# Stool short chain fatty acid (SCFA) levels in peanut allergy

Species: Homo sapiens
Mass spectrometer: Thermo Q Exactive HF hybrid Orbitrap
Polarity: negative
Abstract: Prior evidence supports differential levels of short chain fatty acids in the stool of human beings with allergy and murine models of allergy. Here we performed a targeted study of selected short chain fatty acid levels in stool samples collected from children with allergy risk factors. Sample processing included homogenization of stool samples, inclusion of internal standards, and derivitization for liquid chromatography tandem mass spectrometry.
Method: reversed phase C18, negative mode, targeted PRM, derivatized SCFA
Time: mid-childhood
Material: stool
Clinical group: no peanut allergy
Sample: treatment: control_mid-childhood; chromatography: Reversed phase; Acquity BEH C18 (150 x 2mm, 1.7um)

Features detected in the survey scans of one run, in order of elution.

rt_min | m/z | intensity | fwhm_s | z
9.75 | 285.084 | 3.8e3 | 2 | -
9.76 | 327.859 | 4.2e3 | 24 | -
9.76 | 336.082 | 1.2e4 | 3 | -
9.76 | 431.229 | 6.1e3 | 2 | -
9.76 | 343.122 | 5.2e3 | 16 | -
9.76 | 171.831 | 5.0e3 | 3 | -
9.76 | 393.850 | 4.7e3 | 7 | -
9.76 | 311.852 | 4.4e3 | 16 | -
9.76 | 207.984 | 4.1e3 | 11 | -
9.76 | 218.853 | 4.0e3 | 4 | -
9.76 | 387.115 | 3.8e3 | 16 | -
9.77 | 343.159 | 1.8e4 | 4 | 1
9.77 | 429.153 | 4.8e3 | 2 | -
9.77 | 297.244 | 4.2e3 | 2 | -
9.77 | 258.065 | 5.8e3 | 3 | -
9.77 | 410.861 | 4.1e3 | 24 | -
9.77 | 268.094 | 4.0e3 | 3 | -
9.77 | 466.874 | 3.7e3 | 5 | -
9.78 | 306.034 | 1.5e4 | 3 | -
9.79 | 199.097 | 3.8e3 | 10 | -
9.79 | 165.894 | 3.8e3 | 7 | -
9.79 | 157.871 | 5.8e3 | 4 | -
9.79 | 150.946 | 4.5e3 | 53 | -
9.79 | 322.893 | 4.2e3 | 1 | -
9.79 | 171.831 | 4.2e3 | 1 | -
9.80 | 179.892 | 3.8e3 | 2 | -
9.80 | 360.173 | 1.9e4 | 3 | 1
9.80 | 196.946 | 1.3e4 | 7 | -
9.80 | 336.045 | 1.1e4 | 3 | -
9.80 | 324.882 | 4.7e3 | 23 | -
9.81 | 159.102 | 4.1e3 | 42 | -
9.81 | 295.882 | 3.9e3 | 1 | -
9.81 | 356.888 | 3.6e3 | 5 | -
9.82 | 432.865 | 3.7e3 | 7 | -
9.82 | 171.831 | 5.1e3 | 2 | -
9.82 | 329.160 | 3.6e3 | 4 | -
9.82 | 241.913 | 3.6e3 | 2 | -
9.83 | 355.141 | 7.4e3 | 3 | -
9.83 | 277.907 | 3.9e3 | 12 | -
9.84 | 154.932 | 4.6e3 | 11 | -
9.84 | 230.766 | 3.8e3 | 5 | -
9.84 | 304.918 | 8.0e3 | 59 | -
9.84 | 290.899 | 4.0e3 | 4 | -
9.84 | 174.926 | 3.7e3 | 15 | -
9.84 | 190.947 | 7.2e3 | 24 | -
9.85 | 263.890 | 4.2e3 | 17 | -
9.85 | 348.045 | 4.1e3 | 3 | -
9.85 | 174.001 | 3.8e3 | 16 | -
9.85 | 324.139 | 5.3e3 | 3 | -
9.86 | 254.176 | 6.6e3 | 2 | -
9.86 | 439.282 | 5.4e3 | 2 | -
9.86 | 244.948 | 4.8e3 | 30 | -
9.86 | 185.006 | 4.1e3 | 13 | -
9.86 | 488.081 | 3.9e3 | 11 | -
9.87 | 278.134 | 7.8e3 | 2 | -
9.87 | 199.936 | 4.7e3 | 24 | -
9.87 | 196.885 | 3.9e3 | 8 | -
9.88 | 411.894 | 6.6e3 | 4 | -
9.88 | 157.871 | 5.8e3 | 7 | -
9.88 | 272.095 | 5.0e3 | 1 | -
9.88 | 234.761 | 4.5e3 | 9 | -
9.88 | 214.879 | 3.7e3 | 2 | -
9.89 | 395.151 | 8.0e3 | 7 | -
9.89 | 275.115 | 6.2e3 | 3 | -
9.89 | 284.925 | 5.0e3 | 34 | -
9.89 | 237.897 | 4.4e3 | 24 | -
9.89 | 321.121 | 5.2e3 | 3 | -
9.89 | 197.060 | 5.1e3 | 4 | -
9.89 | 248.900 | 4.1e3 | 6 | -
9.89 | 207.984 | 4.0e3 | 10 | -
9.90 | 235.990 | 9.8e3 | 11 | -
9.90 | 174.996 | 6.4e3 | 10 | -
9.90 | 388.025 | 5.4e3 | 2 | -
9.90 | 166.014 | 3.9e3 | 19 | -
9.90 | 355.122 | 4.6e3 | 3 | -
9.91 | 338.076 | 1.9e4 | 3 | 1
9.91 | 196.946 | 1.1e4 | 2 | -
9.91 | 271.086 | 8.6e3 | 4 | -
9.91 | 171.831 | 5.1e3 | 8 | -
9.91 | 316.094 | 4.9e3 | 2 | -
9.91 | 183.027 | 4.1e3 | 8 | -
9.91 | 209.833 | 4.5e3 | 28 | -
9.91 | 173.118 | 4.2e3 | 20 | -
9.91 | 274.886 | 4.0e3 | 9 | -
9.91 | 195.924 | 3.8e3 | 9 | -
9.92 | 370.975 | 5.0e3 | 4 | -
9.92 | 219.950 | 4.6e3 | 27 | -
9.92 | 336.014 | 4.3e3 | 3 | -
9.92 | 475.838 | 3.9e3 | 6 | -
9.92 | 371.154 | 2.3e4 | 8 | 1
9.92 | 439.282 | 5.8e3 | 3 | -
9.92 | 230.766 | 5.2e3 | 5 | -
9.93 | 235.863 | 7.9e3 | 4 | -
9.93 | 287.913 | 3.6e3 | 3 | -
9.94 | 252.884 | 4.5e3 | 19 | -
9.94 | 392.870 | 3.9e3 | 5 | -
9.94 | 264.118 | 1.2e4 | 3 | -
9.94 | 325.166 | 4.9e3 | 5 | -
9.94 | 431.229 | 4.3e3 | 2 | -
9.94 | 381.192 | 4.2e3 | 4 | -
9.94 | 174.926 | 3.9e3 | 23 | -
9.95 | 378.111 | 5.4e3 | 3 | -
9.95 | 297.244 | 4.9e3 | 10 | -
9.96 | 310.124 | 9.8e3 | 3 | -
9.96 | 478.162 | 3.9e3 | 1 | -
9.96 | 204.936 | 3.6e3 | 10 | -
9.97 | 308.126 | 4.1e3 | 2 | -
9.97 | 295.882 | 4.0e3 | 14 | -
9.97 | 365.849 | 3.7e3 | 4 | -
9.98 | 196.946 | 1.1e4 | 6 | -
9.98 | 341.143 | 9.6e3 | 5 | -
9.98 | 261.099 | 4.2e3 | 2 | -
9.98 | 466.874 | 3.7e3 | 3 | -
9.99 | 185.081 | 4.3e3 | 19 | -
9.99 | 336.176 | 2.3e4 | 5 | 1
9.99 | 331.080 | 9.7e3 | 3 | -
9.99 | 157.871 | 6.3e3 | 5 | -
9.99 | 297.062 | 5.2e3 | 17 | -
9.99 | 328.131 | 4.7e3 | 2 | -
9.99 | 207.878 | 4.2e3 | 25 | -
9.99 | 274.960 | 3.7e3 | 3 | -
9.99 | 179.892 | 3.6e3 | 6 | -
10.00 | 424.099 | 4.1e3 | 2 | -
10.00 | 201.113 | 5.7e3 | 73 | -
10.00 | 166.926 | 4.4e3 | 14 | -
10.00 | 310.106 | 3.6e3 | 2 | -
10.01 | 251.126 | 1.5e4 | 3 | -
10.01 | 171.831 | 6.3e3 | 2 | -
10.01 | 378.850 | 3.7e3 | 5 | -
10.01 | 375.182 | 7.2e3 | 3 | -
10.01 | 319.114 | 3.8e3 | 1 | -
10.02 | 180.041 | 4.2e3 | 18 | -
10.02 | 175.887 | 3.9e3 | 4 | -
10.02 | 329.176 | 1.5e4 | 3 | 1
10.02 | 353.093 | 1.3e4 | 3 | -
10.02 | 345.172 | 9.5e3 | 10 | -
10.02 | 370.083 | 8.0e3 | 2 | -
10.02 | 399.001 | 7.6e3 | 3 | -
10.02 | 160.892 | 5.3e3 | 54 | -
10.02 | 367.136 | 3.8e3 | 15 | -
10.02 | 421.080 | 1.5e4 | 2 | -
10.02 | 307.087 | 1.1e4 | 3 | -
10.02 | 345.156 | 5.9e3 | 3 | -
10.02 | 369.861 | 4.7e3 | 5 | -
10.03 | 258.936 | 5.5e3 | 12 | -
10.03 | 171.831 | 4.4e3 | 3 | -
10.03 | 195.924 | 4.2e3 | 9 | -
10.03 | 341.196 | 4.0e3 | 3 | -
10.03 | 314.851 | 3.9e3 | 7 | -
10.03 | 189.954 | 3.8e3 | 6 | -
10.04 | 214.107 | 4.6e3 | 37 | -
10.04 | 237.897 | 4.1e3 | 4 | -
10.04 | 161.913 | 3.7e3 | 8 | -
10.04 | 460.086 | 3.7e3 | 9 | -
10.04 | 300.919 | 4.0e3 | 3 | -
10.05 | 458.222 | 4.1e3 | 2 | -
10.05 | 207.984 | 3.7e3 | 3 | -
10.05 | 344.229 | 1.3e4 | 3 | -
10.05 | 171.831 | 5.5e3 | 5 | -
10.05 | 297.244 | 5.3e3 | 3 | -
10.05 | 388.859 | 4.2e3 | 19 | -
10.06 | 196.946 | 1.1e4 | 10 | -
10.06 | 339.164 | 4.5e3 | 6 | -
10.06 | 186.933 | 4.0e3 | 2 | -
10.06 | 334.912 | 3.7e3 | 2 | -
10.07 | 443.169 | 8.8e3 | 2 | -
10.07 | 157.872 | 5.9e3 | 6 | -
10.07 | 315.144 | 3.7e3 | 2 | -
10.08 | 190.948 | 1.9e4 | 9 | -
10.08 | 210.096 | 1.4e4 | 5 | -
10.08 | 381.136 | 5.5e3 | 3 | -
10.08 | 393.136 | 4.9e3 | 3 | -
10.08 | 192.945 | 4.6e3 | 8 | -
10.08 | 450.094 | 1.7e4 | 3 | 1
10.08 | 314.152 | 1.1e4 | 3 | -
10.08 | 235.861 | 9.7e3 | 4 | -
10.08 | 256.939 | 8.1e3 | 10 | -
10.08 | 477.113 | 6.5e3 | 3 | -
10.08 | 369.861 | 4.2e3 | 3 | -
10.08 | 324.882 | 3.9e3 | 10 | -
10.09 | 482.105 | 4.6e3 | 2 | -
10.09 | 324.089 | 6.9e3 | 3 | -
10.10 | 217.928 | 1.7e4 | 3 | -
10.10 | 338.826 | 1.3e4 | 5 | -
10.10 | 376.201 | 7.3e3 | 3 | -
10.10 | 329.923 | 5.0e3 | 2 | -
10.10 | 188.933 | 4.9e3 | 40 | -
10.10 | 323.901 | 4.3e3 | 2 | -
10.10 | 259.856 | 3.7e3 | 12 | -
10.10 | 340.824 | 2.6e4 | 5 | -
10.10 | 215.930 | 1.6e4 | 3 | -
10.10 | 331.921 | 5.3e3 | 3 | -
10.11 | 268.869 | 4.1e3 | 6 | -
10.11 | 199.097 | 3.7e3 | 10 | -
10.11 | 342.821 | 1.3e4 | 4 | -
10.11 | 419.112 | 1.0e4 | 3 | -
10.11 | 397.078 | 4.5e3 | 23 | -
10.11 | 368.114 | 3.9e3 | 2 | -
10.12 | 330.085 | 2.0e4 | 3 | -
10.12 | 235.990 | 9.7e3 | 2 | -
